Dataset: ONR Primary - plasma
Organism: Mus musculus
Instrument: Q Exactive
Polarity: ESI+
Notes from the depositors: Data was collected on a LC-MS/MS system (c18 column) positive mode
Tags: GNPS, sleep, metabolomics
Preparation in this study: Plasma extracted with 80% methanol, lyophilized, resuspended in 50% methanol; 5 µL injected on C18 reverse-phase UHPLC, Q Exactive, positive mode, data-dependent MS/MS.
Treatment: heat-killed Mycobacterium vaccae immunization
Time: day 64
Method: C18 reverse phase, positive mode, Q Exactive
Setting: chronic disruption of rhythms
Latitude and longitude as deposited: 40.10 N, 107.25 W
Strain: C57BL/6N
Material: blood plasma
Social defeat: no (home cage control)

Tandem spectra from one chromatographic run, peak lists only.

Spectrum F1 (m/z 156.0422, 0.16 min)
++++, over 60%	72.9373	113.9637	156.0420
+++, 25 to 60%	90.9475	131.9743
++, 5 to 25%	73.9378	74.0967	114.0314	114.9656	115.9637	132.9586	142.9677	153.0104

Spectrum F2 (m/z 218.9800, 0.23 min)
++++, over 60%	159.0505
+++, 25 to 60%	82.9450	177.0610
++, 5 to 25%	62.9821	84.9597	86.9930	90.9767	195.0213	202.0567	204.0269	218.9836
+, up to 5%	88.9526	102.9701	160.0541	162.9202	168.0346	180.9313	186.0157	190.9886	196.0204	200.9733	201.0728	208.9262

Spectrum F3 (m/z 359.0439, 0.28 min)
++++, over 60%	359.0438
+++, 25 to 60%	269.0482
++, 5 to 25%	62.9821	132.0032	138.0524	199.9904	204.0243	255.0325	257.0483	287.0587	301.0380	315.0538
+, up to 5%	96.9218	112.8955	134.0188	135.0025	146.0188	160.0343	178.0086	189.0611	191.0401	226.0065	243.0327	270.0511	271.0636	283.0267	313.0392	341.0320

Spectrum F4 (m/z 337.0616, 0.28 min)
++++, over 60%	337.0615
+++, 25 to 60%	204.0243
++, 5 to 25%	132.0031	138.0525	140.0681	146.0188	175.0453	178.0086	203.0766	217.0559	221.0872	233.0507	247.0666	279.0560
+, up to 5%	62.9821	72.0812	80.9481	134.0189	160.0346	162.0501	164.0294	182.0429	189.0609	191.0404	221.0525	235.0671	261.0454	265.0642

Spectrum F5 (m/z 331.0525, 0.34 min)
++++, over 60%	225.0547	243.0651	287.0547	331.0508
+++, 25 to 60%	56.9652	199.0754	269.0440	305.0651
++, 5 to 25%	72.9599	125.1073	128.0016	130.0175	142.0176	144.0330	164.0230	172.0281	181.0649	197.0595	200.0229	201.0541	217.0858	231.0654	251.0339	261.0759
+, up to 5%	183.0443	213.0549	245.0446	288.0588

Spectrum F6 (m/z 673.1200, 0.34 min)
++++, over 60%	315.0795	337.0616
+++, 25 to 60%	381.0256
++, 5 to 25%	199.9908	203.0768	204.0246	279.0562
+, up to 5%	132.0034	143.0027	173.9533	178.0083	182.0417	216.9246	221.0870	232.2720	255.0324	273.2730	275.8941	277.7514	338.0667	440.8567	448.1168	481.2514	563.4838	626.3371

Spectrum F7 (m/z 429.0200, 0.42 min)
++++, over 60%	136.0617	331.0446
+++, 25 to 60%	243.0650	287.0548
++, 5 to 25%	56.9652	199.0754	225.0545	261.0766	269.0443	305.0648	348.0710
+, up to 5%	56.9678	97.0284	125.1073	130.0176	137.0659	181.0659	200.0238	201.9722	211.8749	217.0865	251.0336	288.0572	331.0848	332.0468	349.0533

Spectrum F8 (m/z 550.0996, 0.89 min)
++++, over 60%	188.0705
+++, 25 to 60%	205.0983
++, 5 to 25%	146.0602	201.0556	302.0215
+, up to 5%	50.9482	53.9274	229.7635	432.1893	439.7181

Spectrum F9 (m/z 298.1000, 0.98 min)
++++, over 60%	136.0618
++, 5 to 25%	61.0110	257.2841	298.0971
+, up to 5%	97.0283

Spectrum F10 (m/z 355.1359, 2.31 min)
++++, over 60%	355.1370
++, 5 to 25%	190.1228	295.1146
+, up to 5%	66.0094

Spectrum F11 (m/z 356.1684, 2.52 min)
++++, over 60%	356.1690
+, up to 5%	54.9362	72.9361

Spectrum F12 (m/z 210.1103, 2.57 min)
++++, over 60%	210.1100
++, 5 to 25%	70.0655	149.0965	181.8785
+, up to 5%	61.8940

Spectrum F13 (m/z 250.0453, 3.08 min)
++++, over 60%	250.0457
++, 5 to 25%	62.9824	232.1705

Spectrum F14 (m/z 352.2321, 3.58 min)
++++, over 60%	292.1988	352.2326
+++, 25 to 60%	249.1930
+, up to 5%	146.1284	226.0078	293.2017

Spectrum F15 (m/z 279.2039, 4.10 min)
++++, over 60%	279.2039
+++, 25 to 60%	80.9480
+, up to 5%	64.9400	115.0074	123.1492	134.1609

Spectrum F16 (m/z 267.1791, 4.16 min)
++++, over 60%	267.1789
++, 5 to 25%	83.0217	207.1469
+, up to 5%	84.0805	111.9488	153.1721

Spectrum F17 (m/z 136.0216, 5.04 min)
++++, over 60%	136.0215
+, up to 5%	70.9216	91.0541	93.0697	96.0555	107.0855	114.8701

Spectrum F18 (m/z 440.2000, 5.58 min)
++++, over 60%	440.2023
++, 5 to 25%	80.0797	229.9266	253.2435

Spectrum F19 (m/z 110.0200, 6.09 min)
++++, over 60%	87.0041
++, 5 to 25%	72.9373	77.9989	96.0093
+, up to 5%	55.9349	67.0545	69.0451	69.9340	83.0604	86.0064	88.0043	90.9477	93.0449

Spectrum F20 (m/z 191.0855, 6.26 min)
++++, over 60%	191.0853
++, 5 to 25%	51.2879	52.6933	62.2536	65.0524	65.2784	73.1721	90.2383	116.2243	133.5827	149.9400

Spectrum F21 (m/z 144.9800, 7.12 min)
++++, over 60%	121.9662
++, 5 to 25%	62.9295	103.9555
+, up to 5%	122.9701	144.9822

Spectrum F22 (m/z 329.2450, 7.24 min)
++++, over 60%	329.2447
++, 5 to 25%	64.0604	108.0006	109.0309	292.7279

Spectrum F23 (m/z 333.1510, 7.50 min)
++++, over 60%	333.1512
++, 5 to 25%	72.9374	80.9478	140.9037	210.2315	231.0732	266.0467	281.1009	331.1346

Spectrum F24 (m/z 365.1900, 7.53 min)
++++, over 60%	301.1454	319.1568
+++, 25 to 60%	281.1191
++, 5 to 25%	279.1038	283.1349	299.1301	320.1600	337.1677
+, up to 5%	70.9587	115.8879	134.8241	145.0845	193.8659	302.1502

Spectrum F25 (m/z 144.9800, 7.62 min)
++++, over 60%	121.9661
++, 5 to 25%	62.9294	103.9555
+, up to 5%	122.9699	144.9822

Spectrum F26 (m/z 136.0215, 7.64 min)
++++, over 60%	136.0215
++, 5 to 25%	109.0760
+, up to 5%	70.9421	94.0652	95.0606

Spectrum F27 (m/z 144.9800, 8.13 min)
++++, over 60%	121.9661
++, 5 to 25%	62.9295	103.9556
+, up to 5%	122.9698	144.9822

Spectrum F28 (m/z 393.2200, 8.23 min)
++++, over 60%	329.1775
+++, 25 to 60%	309.1506	347.1884
++, 5 to 25%	307.1364	311.1660	327.1611	330.1797
+, up to 5%	65.9457	109.1013	109.1230	270.9954	310.1522	344.3824	348.8084

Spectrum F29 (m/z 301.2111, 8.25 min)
++++, over 60%	112.0995	301.2112
+++, 25 to 60%	70.0653
++, 5 to 25%	71.0226	72.9373	90.9478	114.9349	125.9877	131.9123	151.8079
+, up to 5%	58.0101	61.0240

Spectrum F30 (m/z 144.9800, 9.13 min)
++++, over 60%	121.9660
++, 5 to 25%	62.9294	103.9555
+, up to 5%	122.9697	144.9820

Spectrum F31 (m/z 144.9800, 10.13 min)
++++, over 60%	121.9661
++, 5 to 25%	62.9294	103.9556
+, up to 5%	92.0834	106.8852	120.9652

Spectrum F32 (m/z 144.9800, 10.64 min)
++++, over 60%	121.9661
++, 5 to 25%	62.9294	103.9559	120.9650
+, up to 5%	92.9636	119.8916	144.9819

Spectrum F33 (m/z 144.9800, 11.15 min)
++++, over 60%	121.9661
++, 5 to 25%	62.9295	103.9554
+, up to 5%	144.9823

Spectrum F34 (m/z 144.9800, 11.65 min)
++++, over 60%	121.9661
++, 5 to 25%	62.9295	103.9556
+, up to 5%	144.9824

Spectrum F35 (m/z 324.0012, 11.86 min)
++++, over 60%	264.9881
++, 5 to 25%	107.0578	112.9292	158.9590	181.9517	196.9987	198.9535	212.9688	238.0013	239.0077	282.9981	324.0016
